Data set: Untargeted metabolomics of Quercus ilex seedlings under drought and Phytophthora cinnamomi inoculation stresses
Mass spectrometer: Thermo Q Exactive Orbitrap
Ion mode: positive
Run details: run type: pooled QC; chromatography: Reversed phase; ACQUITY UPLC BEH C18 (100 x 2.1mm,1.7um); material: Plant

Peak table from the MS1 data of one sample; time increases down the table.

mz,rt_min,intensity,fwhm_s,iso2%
202.143,6.16,8.3e6,3,-
95.085,6.16,5.6e6,3,-
422.138,6.16,5.5e6,3,-
591.283,6.16,4.0e6,2,-
223.073,6.16,2.9e6,3,-
253.091,6.16,2.4e6,3,-
199.133,6.16,2.3e6,3,-
413.191,6.16,2.3e6,2,-
208.054,6.16,2.2e6,3,-
241.036,6.16,2.2e6,3,-
606.247,6.16,1.9e6,2,-
301.095,6.16,1.6e6,3,-
505.150,6.16,1.3e6,2,-
407.173,6.16,8.5e6,3,-
535.178,6.16,2.7e6,3,-
453.179,6.16,2.0e6,3,-
777.308,6.16,2.0e6,2,-
391.196,6.16,1.9e6,2,-
373.183,6.16,1.5e6,5,-
333.205,6.16,1.4e6,2,-
495.183,6.16,1.4e6,3,-
475.178,6.16,1.4e6,3,-
351.216,6.16,1.4e6,2,-
81.070,6.17,7.2e6,3,-
505.224,6.17,6.2e6,3,-
109.065,6.17,4.2e6,3,-
230.175,6.17,3.9e6,4,-
261.146,6.17,2.8e6,3,-
483.243,6.17,2.3e6,3,-
91.054,6.17,1.8e6,3,-
425.146,6.17,1.8e6,3,-
367.161,6.17,1.8e6,3,-
79.054,6.17,1.4e6,3,-
657.250,6.17,3.7e6,4,-
221.153,6.17,3.7e6,3,-
525.157,6.17,3.0e6,3,-
209.103,6.17,2.6e6,3,-
129.054,6.18,2.6e6,17,-
339.141,6.18,8.7e6,3,-
545.256,6.18,2.6e6,3,-
